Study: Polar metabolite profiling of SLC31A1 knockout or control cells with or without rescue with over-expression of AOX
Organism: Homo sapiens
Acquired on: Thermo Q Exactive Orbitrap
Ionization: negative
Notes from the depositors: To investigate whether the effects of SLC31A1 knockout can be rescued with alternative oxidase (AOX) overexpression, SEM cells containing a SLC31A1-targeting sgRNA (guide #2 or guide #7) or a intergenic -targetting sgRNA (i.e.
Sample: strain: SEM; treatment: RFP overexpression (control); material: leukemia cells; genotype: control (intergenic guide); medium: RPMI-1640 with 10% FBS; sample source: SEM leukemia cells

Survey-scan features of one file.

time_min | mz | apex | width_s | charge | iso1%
7.83 | 334.047 | 7.7e6 | 12 | - | -
7.84 | 138.020 | 4.2e6 | 28 | - | -
7.86 | 195.051 | 1.2e7 | 13 | 1 | 7
7.86 | 327.057 | 1.0e7 | 9 | 1 | 11
7.86 | 145.014 | 3.3e6 | 9 | - | -
7.86 | 369.014 | 1.8e6 | 9 | - | -
7.86 | 104.007 | 1.7e6 | 12 | - | -
7.86 | 349.040 | 1.6e6 | 11 | - | -
7.88 | 337.059 | 7.7e6 | 6 | 1 | 10
7.89 | 163.025 | 2.5e8 | 13 | 1 | 6
7.89 | 307.048 | 2.7e7 | 10 | 1 | 11
7.89 | 306.052 | 7.4e6 | 9 | - | -
7.89 | 336.062 | 2.0e6 | 7 | - | -
7.89 | 339.075 | 1.9e6 | 9 | 1 | 15
7.89 | 329.073 | 1.9e6 | 7 | 1 | 11
7.91 | 308.067 | 2.1e6 | 10 | - | -
7.91 | 341.019 | 1.5e6 | 8 | - | -
7.93 | 309.064 | 8.8e6 | 9 | 1 | 10
7.94 | 165.041 | 9.0e7 | 10 | 1 | 5
7.94 | 394.966 | 5.2e7 | 3 | 1 | 14
7.94 | 257.982 | 6.4e6 | 3 | 1 | 12
7.94 | 306.986 | 5.0e6 | 3 | 1 | 13
7.94 | 299.062 | 2.0e6 | 7 | - | -
7.96 | 135.030 | 6.0e8 | 9 | 1 | 5
7.96 | 279.053 | 5.6e7 | 6 | 1 | 8
7.96 | 278.057 | 1.4e7 | 6 | - | -
7.96 | 75.009 | 5.9e6 | 10 | - | -
7.96 | 117.019 | 2.6e6 | 12 | - | -
7.96 | 313.024 | 2.3e6 | 6 | 1 | 4
7.96 | 271.067 | 2.2e6 | 6 | - | -
7.96 | 177.041 | 2.0e6 | 12 | - | -
7.96 | 87.009 | 1.6e6 | 12 | - | -
7.98 | 129.019 | 7.5e6 | 13 | - | -
8.01 | 281.052 | 1.2e7 | 6 | 1 | 12
8.01 | 309.047 | 1.1e7 | 10 | 1 | 11
8.01 | 115.004 | 9.4e6 | 4 | - | -
8.01 | 245.043 | 3.3e6 | 9 | 1 | 6
8.03 | 145.007 | 4.2e6 | 9 | - | -
8.03 | 98.967 | 2.6e6 | 37 | - | -
8.06 | 96.970 | 6.9e6 | 15 | - | -
8.06 | 99.009 | 2.8e6 | 9 | - | -
8.06 | 182.988 | 2.5e6 | 10 | - | -
8.06 | 144.007 | 1.9e6 | 19 | - | -
8.06 | 249.025 | 1.7e6 | 24 | - | -
8.08 | 291.036 | 1.1e7 | 9 | 1 | 11
8.08 | 337.042 | 8.2e6 | 7 | 1 | 13
8.08 | 363.038 | 3.3e6 | 13 | 1 | 18
8.08 | 383.047 | 1.9e6 | 6 | 1 | 9
8.08 | 289.038 | 1.8e6 | 15 | 1 | 13
8.08 | 145.014 | 8.6e8 | 10 | 1 | 6
8.08 | 191.020 | 2.2e7 | 10 | 1 | 7
8.08 | 115.004 | 2.2e7 | 9 | 1 | 4
8.08 | 129.019 | 1.6e7 | 9 | 1 | 5
8.08 | 180.991 | 7.8e6 | 12 | - | -
8.08 | 87.009 | 5.7e6 | 7 | 1 | 4
8.08 | 71.014 | 4.8e6 | 9 | - | -
8.08 | 142.999 | 4.3e6 | 28 | - | -
8.08 | 88.040 | 3.6e6 | 15 | - | -
8.08 | 214.997 | 1.5e6 | 9 | - | -
8.11 | 161.009 | 2.3e6 | 37 | - | -
8.11 | 391.033 | 1.8e6 | 7 | 1 | 11
8.11 | 179.056 | 1.8e6 | 15 | - | -
8.13 | 190.036 | 2.8e7 | 18 | 1 | 6
8.13 | 160.025 | 2.0e6 | 16 | - | -
8.16 | 174.041 | 3.5e6 | 25 | - | -
8.16 | 88.004 | 3.3e6 | 19 | - | -
8.26 | 138.020 | 3.9e6 | 6 | 1 | 8
8.30 | 231.051 | 3.7e6 | 11 | 1 | 8
8.33 | 94.981 | 3.5e6 | 27 | - | -
8.41 | 337.059 | 3.2e6 | 17 | - | -
8.41 | 391.089 | 2.1e6 | 15 | 1 | 17
8.41 | 308.068 | 1.7e6 | 15 | - | -
8.43 | 309.064 | 6.5e6 | 15 | 1 | 11
8.48 | 138.020 | 4.3e6 | 7 | - | -
8.48 | 75.009 | 1.9e6 | 28 | - | -
8.48 | 203.020 | 1.5e6 | 13 | - | -
8.51 | 165.041 | 1.7e8 | 13 | 1 | 6
8.53 | 338.078 | 5.4e6 | 12 | - | -
8.53 | 339.075 | 2.2e7 | 12 | 1 | 12
8.53 | 129.019 | 6.4e6 | 45 | - | -
8.53 | 335.063 | 3.3e6 | 13 | 1 | 26
8.53 | 311.062 | 3.2e6 | 12 | 1 | 13
8.53 | 87.009 | 2.5e6 | 6 | - | -
8.56 | 130.051 | 2.3e6 | 13 | 1 | 6
8.58 | 365.054 | 2.3e6 | 13 | 1 | 10
8.66 | 265.057 | 3.1e6 | 18 | - | -
8.66 | 245.031 | 2.8e6 | 19 | 1 | 9
8.68 | 341.073 | 2.4e6 | 12 | 1 | 13
8.68 | 119.035 | 1.5e6 | 7 | - | -
8.70 | 349.059 | 3.3e6 | 7 | 1 | 16
8.73 | 339.058 | 3.4e6 | 18 | 1 | 13
8.73 | 71.014 | 1.6e6 | 7 | - | -
8.76 | 124.007 | 1.4e7 | 13 | - | -
8.76 | 175.031 | 1.2e7 | 4 | 1 | 7
8.76 | 175.016 | 1.0e7 | 10 | - | -
8.76 | 175.013 | 5.0e6 | 9 | - | -
8.76 | 175.084 | 3.4e6 | 6 | - | -
8.76 | 112.988 | 1.6e6 | 10 | - | -
8.76 | 86.001 | 1.6e6 | 6 | - | -
8.78 | 175.032 | 1.4e7 | 16 | 1 | 6
